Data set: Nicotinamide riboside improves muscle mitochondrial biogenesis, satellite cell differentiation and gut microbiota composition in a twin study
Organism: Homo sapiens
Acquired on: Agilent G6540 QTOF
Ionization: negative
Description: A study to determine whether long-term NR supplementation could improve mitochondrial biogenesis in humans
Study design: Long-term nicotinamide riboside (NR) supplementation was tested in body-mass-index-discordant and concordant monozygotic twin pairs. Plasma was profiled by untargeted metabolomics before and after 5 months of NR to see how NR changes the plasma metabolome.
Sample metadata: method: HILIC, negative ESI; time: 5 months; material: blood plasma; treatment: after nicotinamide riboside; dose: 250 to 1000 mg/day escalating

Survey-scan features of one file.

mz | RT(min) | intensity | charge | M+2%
284.996 | 1.18 | 1.0e3 | - | -
556.314 | 1.18 | 9.4e2 | - | -
490.991 | 1.18 | 9.2e2 | - | -
510.253 | 1.18 | 8.7e2 | - | -
678.998 | 1.18 | 8.0e2 | - | -
452.993 | 1.19 | 1.1e3 | - | -
505.007 | 1.19 | 1.1e3 | - | -
436.991 | 1.19 | 1.0e3 | - | -
392.991 | 1.19 | 9.8e2 | - | -
597.004 | 1.19 | 9.7e2 | - | -
283.000 | 1.19 | 8.9e2 | - | -
686.997 | 1.19 | 8.2e2 | - | -
586.999 | 1.20 | 9.9e2 | - | -
478.990 | 1.20 | 9.6e2 | - | -
242.988 | 1.20 | 9.4e2 | - | -
398.991 | 1.20 | 9.3e2 | - | -
302.993 | 1.20 | 8.0e2 | - | -
496.996 | 1.21 | 9.7e2 | - | -
402.997 | 1.21 | 9.5e2 | - | -
474.989 | 1.21 | 8.2e2 | - | -
746.990 | 1.21 | 8.0e2 | - | -
334.997 | 1.21 | 7.9e2 | - | -
352.991 | 1.22 | 1.0e3 | - | -
648.992 | 1.22 | 9.2e2 | - | -
688.996 | 1.22 | 9.0e2 | - | -
630.995 | 1.22 | 7.8e2 | - | -
404.991 | 1.23 | 9.2e2 | - | -
466.995 | 1.23 | 8.9e2 | - | -
758.999 | 1.23 | 8.3e2 | - | -
771.002 | 1.23 | 8.2e2 | - | -
735.007 | 1.24 | 7.7e2 | - | -
386.990 | 1.25 | 9.4e2 | - | -
743.007 | 1.25 | 9.2e2 | - | -
529.001 | 1.25 | 8.9e2 | - | -
340.995 | 1.25 | 8.6e2 | - | -
584.993 | 1.25 | 8.3e2 | - | -
893.011 | 1.25 | 8.0e2 | - | -
573.004 | 1.26 | 9.5e2 | - | -
656.317 | 1.26 | 8.5e2 | - | -
637.000 | 1.27 | 1.1e3 | - | -
683.001 | 1.27 | 1.0e3 | - | -
665.002 | 1.27 | 9.4e2 | - | -
697.001 | 1.27 | 9.2e2 | - | -
715.008 | 1.27 | 8.8e2 | - | -
562.993 | 1.27 | 8.0e2 | - | -
450.995 | 1.28 | 1.2e3 | - | -
599.000 | 1.28 | 1.0e3 | - | -
338.992 | 1.28 | 1.0e3 | - | -
455.001 | 1.28 | 1.0e3 | - | -
582.993 | 1.28 | 9.7e2 | - | -
559.001 | 1.28 | 9.0e2 | - | -
519.000 | 1.28 | 8.8e2 | - | -
280.985 | 1.28 | 8.5e2 | - | -
729.004 | 1.28 | 8.3e2 | - | -
558.329 | 1.28 | 8.1e2 | 1 | -
689.013 | 1.28 | 8.0e2 | - | -
698.994 | 1.28 | 7.9e2 | - | -
861.006 | 1.28 | 7.8e2 | - | -
448.996 | 1.29 | 1.0e3 | - | -
556.317 | 1.29 | 9.4e2 | - | -
474.999 | 1.29 | 8.3e2 | - | -
553.000 | 1.29 | 8.2e2 | - | -
506.322 | 1.29 | 8.0e2 | - | -
575.000 | 1.29 | 7.8e2 | - | -
615.000 | 1.30 | 1.2e3 | - | -
378.998 | 1.30 | 1.1e3 | - | -
586.314 | 1.30 | 1.1e3 | - | -
444.993 | 1.30 | 1.1e3 | - | -
342.992 | 1.30 | 1.1e3 | - | -
476.998 | 1.30 | 1.0e3 | - | -
524.997 | 1.30 | 7.9e2 | - | -
656.994 | 1.30 | 7.8e2 | - | -
661.009 | 1.30 | 7.8e2 | - | -
597.002 | 1.31 | 1.1e3 | - | -
424.988 | 1.31 | 9.7e2 | - | -
719.001 | 1.31 | 9.4e2 | - | -
619.007 | 1.31 | 9.0e2 | - | -
801.009 | 1.31 | 7.9e2 | - | -
348.995 | 1.32 | 1.2e3 | - | -
432.997 | 1.32 | 1.2e3 | - | -
554.345 | 1.32 | 1.1e3 | - | -
554.304 | 1.32 | 9.0e2 | - | -
242.988 | 1.32 | 8.4e2 | - | -
516.996 | 1.33 | 1.2e3 | - | -
247.001 | 1.33 | 1.0e3 | - | -
543.000 | 1.33 | 1.0e3 | - | -
462.995 | 1.33 | 1.0e3 | - | -
580.997 | 1.34 | 1.1e3 | - | -
658.995 | 1.34 | 1.0e3 | - | -
394.988 | 1.34 | 9.5e2 | - | -
292.988 | 1.34 | 9.2e2 | - | -
701.002 | 1.34 | 8.9e2 | - | -
304.987 | 1.34 | 8.7e2 | - | -
586.995 | 1.34 | 8.4e2 | - | -
803.004 | 1.34 | 8.3e2 | - | -
691.001 | 1.34 | 8.2e2 | - | -
442.993 | 1.34 | 8.0e2 | - | -
683.007 | 1.34 | 8.0e2 | - | -
587.004 | 1.35 | 1.1e3 | - | -
494.999 | 1.35 | 1.1e3 | - | -
